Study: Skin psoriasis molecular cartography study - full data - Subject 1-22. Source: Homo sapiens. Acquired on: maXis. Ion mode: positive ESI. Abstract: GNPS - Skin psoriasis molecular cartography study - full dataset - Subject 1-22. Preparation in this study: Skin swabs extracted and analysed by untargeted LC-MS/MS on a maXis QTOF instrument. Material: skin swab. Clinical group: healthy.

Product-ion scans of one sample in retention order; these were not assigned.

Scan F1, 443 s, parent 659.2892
123.0783  4, 130.0579  5, 135.1188  5, 184.1029  3, 215.1764  6, 249.1650  4, 261.1792  4, 269.0367  6,
297.0230  5, 297.2717  5, 309.2755  7, 344.9825  3, 379.2589  4, 384.1684  6, 391.9732  3, 392.2436  3,
437.3817  3, 442.8394  5, 490.3195  4, 513.1819  4, 581.2375  5, 595.0316  2, 606.0494  2, 639.2989  4,
640.3080  3, 656.5051  2, 657.4609  7, 659.2855  100

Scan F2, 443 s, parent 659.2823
124.0782  5, 164.0186  5, 171.1060  5, 189.1239  3, 195.1397  4, 205.1080  4, 230.0901  4, 239.0813  3,
283.1134  3, 337.0384  5, 356.2449  3, 359.2192  3, 371.1570  3, 393.0848  2, 393.2332  4, 418.2546  4,
418.3188  4, 421.3191  3, 433.2937  3, 451.2957  2, 493.3621  2, 577.4139  3, 583.2480  3, 584.2693  6,
605.0283  3, 612.8643  3, 617.0042  5, 625.4731  2, 626.5508  3, 638.2791  2, 639.3249  4, 640.3201  2,
656.4686  3, 656.5419  4, 657.4846  3, 659.2875  100

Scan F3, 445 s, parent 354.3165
98.1013  5, 101.0422  5, 115.0869  2, 117.0734  7, 118.0826  3, 121.0668  5, 125.0573  6, 127.0940  3,
131.0874  11, 147.0832  3, 167.1832  3, 218.9217  3, 231.2142  4, 253.2832  8, 270.1326  4, 313.2874  25,
314.2908  6, 315.2978  2, 331.3014  75, 332.3001  24, 333.3148  3, 335.2925  2, 349.3090  6, 350.3102  3,
354.3185  100

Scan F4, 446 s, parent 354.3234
95.0183  4, 97.1032  13, 99.1121  5, 111.1131  3, 120.0571  4, 121.0733  5, 135.0878  6, 141.1275  3,
153.1113  6, 165.0857  4, 166.0602  4, 182.1086  3, 253.0458  6, 270.1032  4, 296.2871  6, 313.2940  25,
314.2971  3, 315.2937  7, 331.3008  100, 332.2992  19, 333.3033  13, 336.1529  3, 336.3202  2, 338.3572  4,
349.3268  15

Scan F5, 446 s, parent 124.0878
123.0922  4, 124.0375  13, 124.0866  100, 124.3819  1

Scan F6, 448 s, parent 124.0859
123.0928  6, 124.0360  22, 124.0850  100, 124.3696  2

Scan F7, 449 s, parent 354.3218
79.0171  4, 93.0372  3, 98.0601  4, 100.0604  3, 117.0723  7, 119.0816  3, 131.0896  5, 145.1049  3,
163.1151  3, 175.1478  2, 191.1473  3, 245.2271  3, 247.2117  3, 254.1378  3, 313.2974  20, 314.2961  5,
316.2303  3, 321.0294  3, 331.3027  100, 331.9199  4, 332.3060  28, 333.2990  5, 337.3117  5, 339.3268  3,
349.3085  7, 354.3186  84

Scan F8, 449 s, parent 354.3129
99.0632  8, 101.0351  3, 111.1144  11, 127.0901  9, 129.0724  6, 131.0848  5, 135.0807  5, 143.0862  7,
197.1788  7, 221.0776  4, 229.1063  5, 245.2325  5, 267.1165  5, 271.1104  5, 294.2681  3, 295.2906  5,
296.1646  2, 296.2789  8, 309.2157  5, 313.2851  10, 314.2872  10, 328.8753  2, 331.3009  96, 331.8853  2,
332.3063  14, 333.2949  4, 339.3456  5, 341.9904  2, 349.3127  4, 354.3175  100

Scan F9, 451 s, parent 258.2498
89.0610  43, 93.0676  15, 101.0565  8, 103.0774  25, 163.1506  14, 173.1493  19, 177.1679  17, 178.1634  9,
187.1685  12, 205.1545  16, 258.2531  100

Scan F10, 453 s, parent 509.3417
91.0693  3, 125.0921  4, 133.0866  4, 177.1129  6, 179.0697  3, 183.1046  3, 191.1268  3, 193.1179  3,
195.0628  3, 195.1261  2, 221.1368  4, 224.0112  2, 255.2681  3, 257.2328  2, 265.1607  2, 271.2041  2,
277.1064  4, 283.1762  2, 284.1701  5, 284.3289  2, 299.3015  4, 353.2832  3, 365.1921  3, 367.1717  2,
375.3093  2, 387.3501  3, 397.2671  4, 445.3287  2, 453.2948  2, 493.4061  30, 494.4122  7, 495.4276  2,
506.3582  3, 507.3156  6, 507.3640  4, 509.3430  100

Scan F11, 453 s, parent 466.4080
89.0583  25, 98.1085  27, 126.0267  12, 133.0862  31, 199.0322  14, 199.1017  19, 239.1455  61, 247.1917  14,
251.0999  10, 265.1421  11, 299.2914  13, 301.9062  14, 351.2747  18, 431.3587  10, 447.2342  12, 449.3820  100,
450.3840  65, 451.3915  18, 451.5331  4, 453.9489  14, 466.4035  60

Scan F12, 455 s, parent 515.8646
89.0572  17, 127.1476  20, 130.0840  17, 133.0827  78, 166.0845  21, 177.1115  100, 195.1141  24, 197.0781  20,
225.2579  19, 226.2682  17, 265.1666  21, 284.1788  17, 289.1613  22, 313.3079  41, 317.1999  20, 327.2061  30,
377.2142  22, 378.2196  24, 397.2661  22, 414.3013  24, 419.2406  18, 419.3750  27, 420.2378  17, 442.3405  27,
445.3875  20, 446.3918  21, 479.2589  17, 481.3618  26, 483.3531  18, 505.3789  19, 514.3611  26

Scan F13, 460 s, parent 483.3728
109.0954  14, 125.0945  14, 183.1074  11, 189.1100  12, 191.1081  10, 198.9928  13, 227.1355  15, 239.1780  10,
239.2267  4, 283.1458  11, 296.2672  18, 337.2042  11, 337.2429  18, 339.2945  10, 352.0587  12, 382.3004  8,
389.3586  13, 399.2174  11, 423.2248  7, 427.3595  14, 445.3714  7, 463.3411  15, 480.5407  4, 481.2545  13,
481.3585  51, 483.3769  100

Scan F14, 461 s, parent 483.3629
91.0499  2, 93.0731  3, 96.0936  1, 97.1008  4, 107.0933  3, 110.1006  3, 111.0809  2, 125.0973  1,
135.0849  4, 143.1043  1, 172.1088  3, 187.0951  2, 189.1129  7, 190.1140  2, 239.2299  2, 269.1338  1,
277.1846  2, 314.2903  1, 321.3159  1, 381.3359  2, 402.2086  1, 430.1347  1, 436.3515  1, 439.2157  1,
448.2790  3, 463.4340  2, 465.3654  2, 480.6795  1, 481.3695  9, 483.3690  100

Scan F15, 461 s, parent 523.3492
141.0921  10, 168.0447  7, 179.0684  6, 209.0807  11, 209.1422  6, 211.0966  10, 262.9756  6, 267.1162  25,
315.2795  6, 327.2353  7, 351.1865  6, 378.3098  9, 396.0048  5, 440.6723  6, 441.3665  8, 449.2009  11,
507.0104  5, 519.4566  7, 521.2524  5, 521.3524  100

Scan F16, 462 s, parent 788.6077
99.0420  19, 113.1338  38, 117.0913  48, 124.1210  30, 133.0841  100, 153.1586  28, 175.1319  32, 177.1078  18,
184.0742  34, 221.1416  27, 235.1526  20, 265.1616  19, 284.2163  20, 289.0873  23, 309.2777  20, 327.2024  20,
357.3387  25, 413.8574  17, 447.2949  18, 476.2925  20, 487.3272  24, 503.3144  16, 504.2737  26, 603.3008  19,
605.5245  16, 619.2358  18, 621.2131  41, 655.4499  15, 705.3974  12, 754.4590  18, 771.6110  30, 772.5717  16,
773.5829  26, 785.5123  51, 786.4918  24

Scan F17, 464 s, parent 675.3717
139.0489  3, 175.1278  3, 177.0896  4, 183.0826  3, 239.0883  6, 239.1539  2, 309.1246  3, 309.2828  2,
313.2630  2, 319.2357  3, 320.1969  4, 322.2705  3, 323.2724  2, 346.1656  1, 347.1259  3, 349.2231  2,
401.2339  3, 408.3672  2, 431.3272  2, 439.3425  2, 441.2151  3, 448.2912  2, 455.3861  4, 467.3767  3,
529.3654  3, 546.3203  2, 551.3937  2, 555.4150  7, 556.4177  4, 591.3092  2, 595.4549  6, 643.4684  3,
672.5140  2, 673.4037  2, 673.5687  3, 675.3714  100

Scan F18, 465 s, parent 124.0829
83.0547  9, 87.7165  9, 124.0861  100

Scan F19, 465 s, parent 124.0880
124.0379  12, 124.0869  100

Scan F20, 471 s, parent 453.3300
97.1016  14, 126.0619  9, 129.0939  12, 140.0697  10, 179.1009  9, 190.0220  6, 262.1857  5, 331.2678  6,
356.2352  2, 369.1496  6, 379.1364  7, 397.1839  10, 414.2484  6, 435.3847  7, 450.4859  3, 451.2658  7,
451.3334  3, 453.3335  100

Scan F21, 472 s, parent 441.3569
97.1028  4, 109.0943  1, 111.1147  2, 123.1155  3, 141.0903  2, 144.8265  1, 163.1483  2, 182.0721  2,
187.1438  2, 189.1542  3, 209.0972  1, 213.1670  2, 214.0444  2, 267.1481  3, 271.1117  1, 287.1953  2,
290.2600  1, 295.1124  2, 322.3110  2, 337.3188  1, 351.3309  3, 370.8693  2, 378.1785  3, 381.1779  2,
383.1533  2, 427.3073  1, 439.2242  3, 441.3534  100

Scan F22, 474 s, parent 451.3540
109.0635  16, 135.0898  18, 146.1024  22, 149.1359  33, 159.1151  23, 163.1086  22, 176.1521  34, 177.1624  97,
180.1887  23, 187.1482  20, 188.1447  15, 201.1652  47, 215.1442  20, 229.2006  20, 233.1491  16, 243.1740  27,
244.1225  18, 254.1280  24, 255.2087  19, 297.2168  22, 299.1862  21, 301.1990  17, 311.2785  17, 327.2099  25,
335.2754  20, 342.2359  12, 356.3351  16, 365.2476  19, 391.3513  31, 392.3326  12, 393.3517  22, 421.3445  20,
431.3039  23, 435.2370  14, 449.3132  22, 451.3493  100

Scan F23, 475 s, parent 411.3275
109.0974  3, 111.0792  12, 152.1163  8, 189.0141  4, 193.1578  100, 194.1592  11, 257.9480  3, 271.0655  4,
393.3637  6, 395.3586  3, 409.1802  8, 411.3329  22

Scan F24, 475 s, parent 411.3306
97.0632  7, 111.0776  5, 125.0940  6, 151.1061  5, 161.1345  11, 177.1634  7, 193.1582  100, 194.1597  44,
295.2497  5, 341.2381  6, 351.2458  6, 353.2645  5, 367.3004  5, 393.3575  6, 394.3611  6, 409.0833  5,
409.1571  7, 409.2021  3, 409.3481  5, 411.3277  42

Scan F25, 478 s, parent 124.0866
123.0900  10, 124.0371  8, 124.0872  100

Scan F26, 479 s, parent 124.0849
123.0936  11, 123.7606  2, 124.0379  11, 124.0874  100

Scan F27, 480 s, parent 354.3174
95.0169  5, 97.1027  4, 98.0474  4, 99.0613  2, 113.0254  2, 113.0742  2, 117.0755  7, 118.0752  2,
121.0636  5, 131.0876  8, 132.0938  4, 135.0831  3, 137.1363  4, 147.0829  2, 230.1421  4, 245.1355  3,
272.2458  2, 284.2962  4, 286.1342  2, 295.1372  2, 295.2770  2, 298.1581  3, 303.2751  3, 313.1788  2,
313.2928  27, 314.3008  5, 329.2954  2, 331.3022  92, 332.3040  24, 333.2991  8, 334.3025  4, 339.3296  3,
349.3091  13, 350.3172  2, 351.8278  3, 354.3196  100

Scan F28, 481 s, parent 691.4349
120.9690  4, 175.1267  3, 178.1138  3, 209.0456  4, 209.0770  7, 211.0907  5, 227.1270  4, 229.1376  3,
233.0224  4, 237.1101  3, 245.1316  4, 249.1161  3, 307.1483  4, 309.2757  3, 321.0910  3, 339.1809  4,
349.2608  4, 360.1795  2, 391.1973  4, 397.2352  6, 433.2204  3, 470.3650  3, 483.3577  6, 501.3579  3,
503.3293  8, 505.3362  3, 515.3682  4, 531.3609  3, 535.3596  3, 549.3663  3, 589.3865  2, 639.1064  2,
673.5061  4, 689.4474  13, 689.5282  8, 691.4384  100

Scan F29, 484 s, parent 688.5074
95.0842  7, 111.0829  10, 114.0570  12, 115.0736  9, 117.0924  10, 152.0045  8, 153.1599  9, 161.0821  7,
175.1373  13, 189.1176  24, 193.0905  10, 227.1288  100, 245.1396  29, 247.1424  7, 289.1973  13, 323.8706  7,
324.2013  10, 349.2664  9, 369.1918  7, 397.2206  83, 398.2257  36, 415.2338  90, 416.2384  15, 421.1385  8,
435.1902  7, 437.2178  7, 449.3152  7, 483.3740  65, 484.3723  16, 514.3431  9, 549.3765  8, 653.4576  57,
654.4660  25, 669.4965  10, 671.4805  12, 688.5013  30

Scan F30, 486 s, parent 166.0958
123.0075  1, 124.0866  26, 125.0775  8, 166.0971  100

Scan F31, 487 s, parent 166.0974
124.0867  29, 125.0683  9, 125.0861  3, 148.0872  5, 166.0953  100

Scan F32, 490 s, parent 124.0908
123.0896  4, 124.0350  11, 124.0866  100, 124.1358  1

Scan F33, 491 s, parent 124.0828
116.9703  1, 124.0863  100

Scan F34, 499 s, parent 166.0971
85.0310  5, 107.0644  5, 124.0858  8, 125.0845  5, 166.0992  100

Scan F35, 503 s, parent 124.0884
123.0928  5, 124.0376  13, 124.0877  100

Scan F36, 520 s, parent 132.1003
86.0920  25, 89.0323  17, 121.9652  53, 132.1021  100

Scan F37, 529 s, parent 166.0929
109.0715  18, 124.0889  100, 125.0828  20, 148.0659  15, 148.0831  42, 149.0842  20

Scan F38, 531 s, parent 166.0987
124.0854  16, 125.0869  5, 148.0886  3, 150.0569  2, 166.0958  100

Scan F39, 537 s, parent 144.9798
102.0588  16, 103.9563  10, 104.0478  25, 105.9524  9, 121.9657  100, 144.9817  84

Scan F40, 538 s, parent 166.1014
124.0873  19, 125.0711  6, 148.0825  5, 166.0987  100
